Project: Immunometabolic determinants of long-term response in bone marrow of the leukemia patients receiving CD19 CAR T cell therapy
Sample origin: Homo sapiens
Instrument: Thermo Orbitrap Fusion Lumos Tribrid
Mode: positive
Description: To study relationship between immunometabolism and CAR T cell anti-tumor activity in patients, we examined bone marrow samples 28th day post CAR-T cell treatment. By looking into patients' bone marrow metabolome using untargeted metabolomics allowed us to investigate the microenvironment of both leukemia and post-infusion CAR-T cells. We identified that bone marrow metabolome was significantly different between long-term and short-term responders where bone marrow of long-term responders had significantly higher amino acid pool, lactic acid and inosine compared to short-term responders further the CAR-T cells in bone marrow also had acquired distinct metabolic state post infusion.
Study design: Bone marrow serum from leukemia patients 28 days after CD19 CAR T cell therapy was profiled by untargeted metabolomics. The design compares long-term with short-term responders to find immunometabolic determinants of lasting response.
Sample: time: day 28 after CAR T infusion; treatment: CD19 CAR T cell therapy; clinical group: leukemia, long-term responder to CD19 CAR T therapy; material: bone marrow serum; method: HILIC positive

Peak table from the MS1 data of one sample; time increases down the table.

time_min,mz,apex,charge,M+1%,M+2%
12.68,126.136,7.8e5,-,-,-
12.77,124.087,4.3e5,-,-,-
12.80,122.096,3.2e5,-,-,-
12.90,126.136,8.1e5,-,-,-
12.90,81.045,3.8e5,-,-,-
12.96,126.136,7.8e5,-,-,-
12.96,266.173,3.2e5,-,-,-
12.97,124.087,5.2e5,-,-,-
12.97,114.091,4.3e5,-,-,-
12.98,74.096,9.2e5,-,-,-
12.98,408.308,2.1e5,1,32,-
12.99,118.086,3.1e5,-,-,-
13.02,74.096,9.1e5,-,-,-
13.04,122.096,3.5e5,1,13,-
13.05,126.136,7.3e5,-,-,-
13.05,186.995,2.7e5,-,-,-
13.08,83.060,6.9e5,-,-,-
13.10,126.136,7.0e5,-,-,-
13.10,80.131,5.0e5,-,-,-
13.16,83.060,6.9e5,-,-,-
13.16,124.087,5.3e5,-,-,-
13.16,162.907,4.0e5,-,-,-
13.17,122.096,3.8e5,-,-,-
13.17,178.290,2.3e5,-,-,-
13.20,124.087,5.2e5,-,-,-
13.21,114.091,3.2e5,-,-,-
13.23,83.060,6.3e5,1,8,-
13.29,81.045,4.2e5,-,-,-
13.30,74.096,9.7e5,-,-,-
13.31,80.131,4.9e5,-,-,-
13.34,126.136,7.3e5,-,-,-
13.35,83.060,7.9e5,-,-,-
13.35,124.087,6.0e5,1,9,-
13.35,104.107,6.0e5,-,-,-
13.36,122.096,3.9e5,-,-,-
13.37,178.290,2.0e5,-,-,-
13.38,80.131,4.9e5,-,-,-
13.42,83.060,7.6e5,-,-,-
13.42,124.087,5.9e5,-,-,-
13.42,114.091,3.7e5,-,-,-
13.46,74.096,1.1e6,-,-,-
13.47,104.107,5.9e5,-,-,-
13.49,124.087,6.9e5,-,-,-
13.50,74.096,9.8e5,-,-,-
13.50,83.060,8.2e5,-,-,-
13.50,264.153,5.1e5,-,-,-
13.56,124.087,6.3e5,-,-,-
13.60,114.091,4.2e5,-,-,-
13.61,122.096,3.9e5,-,-,-
13.65,124.087,6.6e5,-,-,-
13.65,247.167,2.3e5,-,-,-
13.68,126.136,7.1e5,-,-,-
13.69,122.096,4.3e5,-,-,-
13.72,83.060,7.8e5,-,-,-
13.74,74.096,1.1e6,-,-,-
13.74,114.091,4.1e5,-,-,-
13.75,104.107,5.9e5,-,-,-
13.76,122.096,4.2e5,-,-,-
13.78,83.060,8.7e5,-,-,-
13.87,125.107,1.6e6,-,-,-
13.87,178.288,2.4e5,-,-,-
13.91,122.096,5.3e5,-,-,-
13.92,104.107,6.2e5,-,-,-
13.96,114.091,5.3e5,-,-,-
13.97,122.096,4.7e5,-,-,-
13.99,74.096,1.1e6,-,-,-
13.99,124.087,8.4e5,-,-,-
13.99,104.107,7.9e5,-,-,-
14.00,186.995,1.9e5,-,-,-
14.04,104.107,6.0e5,-,-,-
14.05,124.087,7.4e5,-,-,-
14.05,126.136,6.8e5,-,-,-
14.13,81.045,4.5e5,-,-,-
14.14,126.136,6.2e5,-,-,-
14.16,122.096,5.2e5,-,-,-
14.18,83.060,1.1e6,-,-,-
14.18,178.289,2.5e5,-,-,-
14.20,124.087,8.1e5,-,-,-
14.22,83.060,9.2e5,-,-,-
14.23,264.173,2.5e5,-,-,-
14.25,104.107,7.4e5,-,-,-
14.27,114.091,6.0e5,-,-,-
14.27,81.045,4.8e5,-,-,-
14.30,126.136,6.6e5,-,-,-
14.32,124.087,7.8e5,-,-,-
14.35,83.060,1.1e6,-,-,-
14.35,186.995,2.2e5,-,-,-
14.37,264.173,2.2e5,-,-,-
14.38,80.131,4.3e5,-,-,-
14.40,83.060,1.0e6,-,-,-
14.43,122.096,5.7e5,-,-,-
14.43,81.045,4.4e5,-,-,-
14.46,74.096,1.2e6,-,-,-
14.50,285.094,8.4e5,-,-,-
14.50,114.091,6.0e5,-,-,-
14.50,178.287,2.2e5,-,-,-
14.53,279.093,4.4e5,1,18,-
14.55,124.087,8.5e5,-,-,-
14.57,126.136,6.4e5,1,8,-
14.57,122.096,5.9e5,-,-,-
